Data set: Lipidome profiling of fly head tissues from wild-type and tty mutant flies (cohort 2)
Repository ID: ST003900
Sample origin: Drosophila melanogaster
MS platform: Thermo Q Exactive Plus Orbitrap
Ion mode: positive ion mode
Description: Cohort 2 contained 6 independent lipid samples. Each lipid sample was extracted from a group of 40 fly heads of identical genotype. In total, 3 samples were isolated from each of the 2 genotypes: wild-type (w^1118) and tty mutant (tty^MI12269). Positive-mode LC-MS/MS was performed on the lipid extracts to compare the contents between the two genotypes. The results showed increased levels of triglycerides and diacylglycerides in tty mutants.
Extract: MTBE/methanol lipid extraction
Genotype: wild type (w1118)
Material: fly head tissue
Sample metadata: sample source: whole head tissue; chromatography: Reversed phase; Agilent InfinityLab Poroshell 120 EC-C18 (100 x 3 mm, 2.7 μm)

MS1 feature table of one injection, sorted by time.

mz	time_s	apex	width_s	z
518.492	779	1.4e5	12	-
549.470	779	1.3e5	16	-
445.407	779	1.2e5	8	-
623.442	779	1.2e5	8	-
765.525	779	4.5e5	8	2
560.500	779	2.7e5	11	-
825.610	779	2.2e5	9	1
704.566	779	2.0e5	11	1
553.638	779	1.9e5	10	-
722.511	779	1.8e5	9	-
871.625	779	1.6e5	17	2
728.295	779	1.2e5	19	-
722.472	779	1.2e5	12	-
839.626	780	1.5e5	9	-
782.469	780	5.5e5	9	-
691.499	780	5.0e5	11	-
712.478	780	3.8e5	11	-
530.441	780	1.8e5	10	-
777.464	780	1.7e5	10	-
769.511	780	1.5e5	9	2
437.360	780	1.4e5	15	-
469.328	781	9.8e5	13	1
741.514	781	8.6e5	10	1
534.451	781	6.7e5	18	1
768.552	781	3.8e5	8	-
548.466	781	3.5e5	12	-
862.624	781	3.5e5	11	-
540.534	781	2.7e5	11	1
726.446	781	2.7e5	10	-
818.508	781	2.0e5	11	-
767.494	781	1.6e5	7	-
781.003	781	1.5e5	7	-
706.573	781	1.3e5	8	-
597.487	781	1.3e5	12	-
776.542	781	1.2e5	9	-
711.417	781	1.8e5	7	-
508.472	781	1.4e5	8	-
860.537	782	3.9e5	12	-
710.415	782	2.3e5	11	-
750.450	782	2.2e5	11	2
755.037	782	2.2e5	7	-
547.471	782	1.5e5	14	-
485.302	782	1.2e5	9	-
794.508	782	8.4e5	12	-
680.544	782	7.4e5	11	-
700.562	782	5.1e5	7	-
721.540	782	2.9e5	10	-
561.504	782	1.4e5	12	-
466.373	782	1.3e5	29	-
425.362	783	6.3e5	15	-
779.036	783	6.0e5	10	-
490.461	783	2.3e5	9	-
526.483	783	1.6e5	15	-
554.514	783	4.7e5	10	-
768.044	783	2.7e5	9	-
861.542	783	2.0e5	13	-
849.607	783	1.5e5	3	-
699.476	783	1.4e5	4	-
327.008	783	1.3e5	5	-
548.379	783	1.2e5	12	-
791.035	783	1.2e5	10	2
720.537	784	6.1e5	9	-
795.512	784	3.9e5	12	-
554.477	784	3.2e5	9	1
642.504	784	2.1e5	11	-
815.604	784	1.2e5	9	-
681.548	784	3.0e5	11	-
995.702	784	1.3e5	6	-
755.525	785	3.9e5	8	-
547.375	785	3.0e5	11	-
426.365	785	2.1e5	14	-
555.517	785	1.6e5	9	-
744.503	785	1.5e5	8	2
803.670	785	1.3e5	6	-
710.916	785	2.1e5	9	-
769.003	785	1.2e5	3	-
679.539	786	3.6e5	9	-
891.354	786	3.3e5	5	1
956.476	786	2.0e5	3	1
814.605	786	1.7e5	12	-
710.555	786	1.6e5	9	-
913.589	786	1.6e5	6	-
530.454	786	1.5e5	8	-
764.563	786	1.5e5	8	1
491.409	786	9.4e5	12	-
758.470	786	5.9e5	9	1
698.472	786	2.7e5	10	-
952.178	786	1.5e5	5	-
649.412	786	1.3e5	9	-
596.524	786	1.2e5	10	-
573.487	787	2.3e5	6	-
815.561	787	1.4e5	15	-
743.586	787	1.3e5	10	-
397.754	787	1.3e5	6	-
677.494	787	6.0e5	13	-
752.462	787	4.3e5	10	-
869.371	787	3.7e5	10	1
689.558	787	3.2e5	15	1
457.461	787	1.6e5	6	-
515.449	788	6.4e5	12	-
729.522	788	6.1e5	8	-
509.419	788	2.4e5	10	1
649.527	788	1.5e5	9	-
500.370	788	1.3e5	8	-
648.911	788	1.2e5	10	-
430.388	788	2.0e5	10	1
603.458	788	1.1e5	11	-
791.542	789	4.4e5	6	2
492.412	789	3.2e5	9	-
397.346	789	2.7e5	8	1
742.581	789	2.3e5	9	-
357.336	789	1.4e5	4	-
379.335	789	1.0e6	12	1
820.523	789	6.5e5	11	1
479.409	789	5.1e5	13	-
708.544	789	5.0e5	10	-
801.609	789	2.9e5	14	-
761.631	789	2.9e5	7	-
814.558	789	2.7e5	11	-
886.398	789	2.0e5	8	-
573.462	789	1.9e5	3	-
753.464	789	1.7e5	11	-
521.511	789	1.7e5	8	-
760.510	789	1.6e5	7	1
748.632	789	1.6e5	13	-
1015.812	789	1.5e5	5	1
435.344	789	1.5e5	10	-
497.419	789	1.4e5	9	-
656.298	789	1.2e5	8	-
705.490	790	4.0e5	8	-
886.553	790	3.4e5	9	1
815.626	790	2.3e5	13	-
643.516	790	1.4e5	8	-
532.495	790	1.4e5	8	-
651.342	791	3.6e5	11	1
781.053	791	3.5e5	8	-
699.484	791	2.6e5	9	-
794.060	791	2.5e5	9	-
557.417	791	1.9e5	11	-
1152.743	791	1.2e5	12	-
702.577	792	7.0e5	8	-
760.627	792	6.2e5	9	-
520.508	792	4.7e5	12	-
530.477	792	3.1e5	10	1
737.640	792	2.6e5	10	-
802.613	792	1.8e5	7	-
706.494	792	1.7e5	7	-
574.475	792	1.4e5	2	-
391.299	792	1.2e5	3	-
664.490	792	1.0e6	11	-
805.051	792	4.0e5	7	-
523.375	792	3.7e5	9	1
770.540	792	2.9e5	9	-
480.412	792	1.9e5	11	-
485.419	793	6.9e5	10	-
780.043	793	2.4e5	6	-
991.813	793	2.4e5	6	1
725.491	793	2.4e5	8	-
767.035	793	1.7e5	5	-
762.647	793	1.6e5	11	-
771.019	793	1.5e5	10	-
756.044	793	1.5e5	8	-
766.571	793	1.3e5	6	-
741.656	793	1.3e5	6	-
781.510	793	1.1e5	7	-
552.461	793	4.0e5	11	-
840.621	793	1.7e5	9	-
695.509	793	1.5e5	10	-
755.036	793	1.2e5	5	-
691.536	794	2.1e5	10	-
686.473	794	2.0e5	6	-
532.469	794	2.9e5	11	1
573.487	794	2.9e5	8	-
520.493	794	2.2e5	8	1
487.377	794	2.1e5	10	-
520.483	794	2.0e5	12	-
572.524	794	1.7e5	9	1
813.544	794	1.6e5	12	-
600.489	794	1.6e5	7	-
784.484	795	6.9e5	10	-
791.561	795	5.5e5	15	-
665.493	795	4.4e5	9	1
511.491	795	2.4e5	10	-
553.465	795	2.3e5	5	-
492.477	795	2.2e5	11	-
556.529	795	2.0e5	15	-
758.520	795	1.9e5	2	-
544.456	795	1.7e5	10	-
493.480	795	1.6e5	4	-
784.027	795	1.5e5	6	-
325.309	795	1.5e5	9	-
574.479	795	1.3e5	7	-
838.489	795	1.2e5	6	-
703.537	795	4.2e5	9	1
673.526	796	8.1e5	11	1
682.560	796	5.9e5	9	-
534.487	796	3.2e5	10	-
440.445	796	2.8e5	9	-
836.537	796	2.6e5	6	-
486.423	796	2.3e5	10	-
